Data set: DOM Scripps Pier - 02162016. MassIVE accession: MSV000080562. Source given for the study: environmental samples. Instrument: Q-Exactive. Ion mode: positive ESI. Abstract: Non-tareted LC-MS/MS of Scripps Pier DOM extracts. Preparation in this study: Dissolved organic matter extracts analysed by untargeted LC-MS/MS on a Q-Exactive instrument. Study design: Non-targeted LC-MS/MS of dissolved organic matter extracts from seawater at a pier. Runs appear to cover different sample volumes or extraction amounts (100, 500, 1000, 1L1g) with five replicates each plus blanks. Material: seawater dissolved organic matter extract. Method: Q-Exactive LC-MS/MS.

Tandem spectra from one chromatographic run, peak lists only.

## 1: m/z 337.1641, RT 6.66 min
81.070 7
125.097 7
137.060 9
145.101 7
149.096 7
151.076 7
157.101 7
161.096 8
171.117 14
173.134 7
177.091 8
185.097 7
185.132 16
187.112 7
189.091 6
189.128 7
191.108 7
199.148 6
203.144 7
209.132 7
213.128 8
217.124 9
227.143 8
231.138 15
241.123 8
245.118 8
245.153 18
255.138 8
273.148 30
291.123 7
291.159 25
301.144 28
301.178 7
319.154 57
319.191 15
337.163 100

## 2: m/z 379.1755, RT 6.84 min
81.070 8
105.070 10
107.085 12
119.086 10
123.081 11
131.085 7
135.081 8
159.117 9
183.117 8
185.097 7
185.133 7
191.107 7
213.127 10
217.124 7
227.108 11
241.123 9
255.138 8
269.154 24
271.169 7
273.149 11
276.195 8
279.138 7
287.164 9
297.149 11
301.144 8
315.158 30
319.153 10
321.250 10
325.144 9
333.171 27
343.156 23
343.192 11
361.164 55
361.202 8
362.166 9
379.172 100

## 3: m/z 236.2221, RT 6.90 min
78.071 12
115.112 19
132.967 17
177.055 100
191.162 18
195.114 58
218.124 18

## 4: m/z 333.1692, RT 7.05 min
107.086 5
109.065 5
119.086 5
133.101 7
135.080 6
149.060 7
157.101 6
159.082 6
159.116 6
161.096 5
165.055 7
165.091 4
171.117 7
175.112 5
183.117 6
185.133 6
187.112 4
195.117 6
199.112 8
223.149 4
227.107 7
231.139 6
241.159 6
245.154 13
255.136 5
258.271 5
269.117 5
269.153 19
271.204 4
287.164 8
297.148 8
297.182 5
315.125 5
315.159 25
315.195 7
333.168 100

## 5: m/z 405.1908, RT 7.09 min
81.070 7
95.086 7
97.065 6
105.033 4
109.065 6
119.085 5
145.102 6
149.024 6
187.111 6
189.092 6
218.909 5
227.107 5
233.120 5
243.102 5
269.156 7
312.730 5
327.158 9
341.175 12
369.171 11
373.164 6
387.179 11
405.185 100

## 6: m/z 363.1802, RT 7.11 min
81.070 6
95.086 6
99.117 5
105.070 6
107.085 6
123.080 6
135.081 8
145.101 15
147.081 5
149.024 73
157.102 6
163.076 6
165.091 7
171.117 6
173.096 6
183.117 5
185.096 5
191.107 6
201.128 6
213.128 5
217.123 5
239.142 6
243.102 5
257.154 6
271.136 5
271.170 16
281.153 5
285.148 5
299.132 6
299.164 23
309.184 5
317.175 20
327.160 14
345.169 39
345.205 8
363.179 100

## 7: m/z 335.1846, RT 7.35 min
81.070 4
105.070 6
119.085 10
123.080 5
145.102 5
147.081 5
153.055 4
155.085 4
157.102 5
159.117 6
161.097 5
171.117 5
173.096 6
185.133 5
187.113 6
189.091 4
191.106 5
193.122 4
211.113 4
215.106 4
215.146 4
229.123 5
229.157 5
243.138 8
253.158 6
258.132 13
271.134 7
271.170 19
273.184 4
281.152 4
289.143 7
289.180 17
299.165 16
317.139 13
317.175 27
335.184 100

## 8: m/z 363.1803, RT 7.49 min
79.055 4
80.923 3
95.049 5
95.086 5
105.070 5
107.085 5
121.101 4
135.080 6
149.024 100
157.101 7
159.118 6
183.118 5
199.149 5
201.128 4
239.144 6
257.153 7
271.170 10
281.153 6
299.163 21
317.174 10
327.162 14
327.196 6
345.170 27
363.177 79

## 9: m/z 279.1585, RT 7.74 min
80.948 2
81.071 1
93.070 1
95.050 2
95.086 1
105.070 1
109.065 2
111.080 1
119.086 1
121.101 2
133.101 1
147.118 1
149.024 72
159.117 2
165.091 1
173.133 2
187.148 1
201.128 2
214.927 1
215.059 2
215.106 1
215.143 2
219.139 6
233.155 5
261.114 1
261.148 12
261.184 1
279.157 100

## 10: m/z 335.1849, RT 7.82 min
83.049 3
95.086 4
107.086 4
109.102 5
116.074 3
119.085 4
121.101 3
131.085 4
133.101 6
137.096 3
145.102 6
157.102 5
159.116 4
163.113 3
169.101 4
171.116 4
173.096 3
173.132 5
183.117 5
187.112 5
191.107 3
197.133 5
201.127 3
229.121 3
243.137 5
243.174 3
257.153 4
271.169 13
275.163 4
289.147 4
289.180 19
299.164 12
299.197 5
317.141 4
317.175 20
335.183 100

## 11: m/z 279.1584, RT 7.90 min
81.070 2
93.070 2
94.882 2
95.049 2
95.086 5
107.086 3
108.846 2
119.086 2
121.101 2
123.080 2
133.102 4
135.080 2
145.101 4
149.024 100
155.106 3
159.117 3
173.133 3
175.112 2
187.148 3
191.108 2
198.789 2
201.090 2
205.122 3
215.144 3
219.139 3
233.154 14
261.149 17
261.186 3
279.157 50

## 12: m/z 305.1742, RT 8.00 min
91.054 4
95.086 7
107.086 6
119.086 5
121.102 8
125.096 4
131.086 4
133.102 5
135.081 4
143.086 4
145.102 6
147.117 4
151.075 4
157.101 7
161.096 5
171.117 6
173.133 5
175.112 8
185.132 5
187.112 6
199.113 4
199.147 5
203.107 4
221.118 4
227.144 5
231.103 5
241.159 8
245.154 21
247.134 14
259.170 22
269.154 7
277.142 5
287.134 4
287.164 26
287.195 5
305.173 100

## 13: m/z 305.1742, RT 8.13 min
81.070 6
83.086 5
85.028 4
95.086 5
107.086 12
109.065 10
119.086 6
121.102 7
123.081 7
125.096 6
135.081 6
143.086 7
145.101 6
157.101 8
159.117 10
161.096 7
163.112 7
171.118 6
199.112 6
199.149 7
201.127 5
203.108 7
241.159 8
245.153 6
247.133 12
259.132 7
259.169 22
269.155 9
287.134 8
287.164 45
305.173 100

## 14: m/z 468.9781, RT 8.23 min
134.037 1
146.073 1
164.022 1
168.006 2
169.013 12
174.068 25
175.076 8
186.016 3
209.045 1
215.143 1
300.971 1
314.083 1
322.375 1
324.063 1
326.951 2
409.443 1
468.978 100

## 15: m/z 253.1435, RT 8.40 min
79.055 6
81.070 15
91.054 12
93.070 16
95.049 14
95.086 21
97.029 13
97.065 5
105.070 12
107.049 32
107.086 11
109.028 61
109.065 5
109.101 20
111.081 27
113.060 4
119.086 11
121.101 16
133.101 28
135.117 12
143.086 17
145.065 5
149.133 33
159.117 7
161.096 61
171.081 23
177.128 7
179.107 15
189.092 77
207.101 21
207.138 4
217.157 5
225.113 100
235.133 11
235.169 21
253.142 58

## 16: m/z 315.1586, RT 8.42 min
105.034 9
107.085 5
121.101 2
149.060 59
157.065 2
157.101 2
159.117 3
165.126 2
187.076 100
187.112 4
195.117 3
199.077 9
209.131 2
213.090 7
213.126 4
227.144 4
232.928 2
240.121 2
255.139 3
269.154 16
297.185 5
315.157 60

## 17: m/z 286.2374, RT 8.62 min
95.085 2
109.101 3
111.044 30
121.101 5
143.071 3
151.112 4
159.117 3
183.119 3
205.158 4
209.872 3
219.139 5
223.169 5
233.154 11
237.150 5
240.232 9
241.236 100
250.295 2
251.165 4
269.174 13

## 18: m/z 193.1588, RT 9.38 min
79.054 4
81.070 28
83.049 5
83.086 4
91.055 6
93.070 27
95.049 4
95.086 33
105.070 21
107.086 9
109.101 15
111.080 7
119.086 37
121.102 8
123.117 4
133.101 53
135.117 9
137.060 9
137.096 6
147.117 28
149.133 10
151.113 5
152.017 9
175.148 99
193.157 100

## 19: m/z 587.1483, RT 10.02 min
81.070 2
86.009 2
95.092 1
154.108 2
259.024 2
336.827 2
372.745 2
389.193 14
441.224 9
459.236 100
587.150 48

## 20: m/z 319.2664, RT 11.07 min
77.006 75
81.070 1
83.086 2
95.016 5
95.086 2
106.890 1
107.086 1
109.101 2
121.101 2
147.027 2
149.133 1
161.043 8
175.058 10
189.074 8
203.089 6
207.142 100
217.105 5
231.121 2
245.137 5
259.151 5
273.167 2
283.240 1
301.253 2
302.206 13
319.266 43

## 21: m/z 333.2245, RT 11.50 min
90.092 38
91.095 11
95.085 1
150.063 1
161.042 12
162.050 5
175.058 15
176.066 10
189.073 23
190.081 7
192.777 1
203.089 7
204.097 5
209.858 1
212.257 1
217.105 7
218.113 3
224.980 1
231.120 3
232.128 3
245.134 2
246.144 2
273.167 1
287.183 1
316.222 71
333.225 100

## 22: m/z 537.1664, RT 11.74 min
91.058 3
149.045 3
167.056 6
168.055 2
239.096 1
254.247 1
281.051 1
281.295 30
282.051 1
282.279 100
284.034 1
299.061 12
299.305 22
300.062 14
310.310 1
344.977 2
345.977 3
360.030 1
416.039 2

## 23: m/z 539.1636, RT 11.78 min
91.058 18
108.092 3
134.869 3
149.045 14
167.056 30
168.057 19
169.053 5
223.065 28
224.065 7
225.044 8
226.043 6
239.095 5
281.050 6
281.295 21
282.051 6
282.275 54
283.049 8
283.282 100
284.285 25
285.029 5
299.061 63
299.305 7
300.062 88
300.308 21
301.059 70
302.059 65
346.974 14
347.976 13
417.031 5
418.036 16
506.108 16

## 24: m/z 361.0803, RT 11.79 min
83.934 1
84.994 1
129.017 1
161.042 4
175.058 7
189.074 6
203.089 4
217.104 4
222.740 1
231.121 4
245.135 1
259.151 2
273.167 1
281.153 1
287.183 1
288.193 1
301.199 2
335.236 1
343.148 1
344.254 16
346.057 2
361.081 100

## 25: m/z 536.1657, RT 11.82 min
91.057 6
91.929 3
117.096 3
125.881 2
149.045 14
167.056 29
223.063 3
225.043 3
239.095 4
281.052 14
283.031 4
299.061 100
344.978 16
359.029 12
366.844 3
415.036 11
447.353 3

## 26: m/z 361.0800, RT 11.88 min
124.961 1
161.042 2
162.051 1
175.057 4
176.066 1
189.074 6
203.089 4
217.103 1
221.133 1
231.119 1
249.126 1
259.152 1
281.153 1
287.184 1
304.886 1
344.253 16
346.057 2
361.080 100

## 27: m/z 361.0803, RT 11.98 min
116.968 1
161.042 2
175.058 3
189.074 1
203.089 1
204.097 1
207.118 1
221.134 1
250.103 1
344.253 12
346.057 2
361.080 100
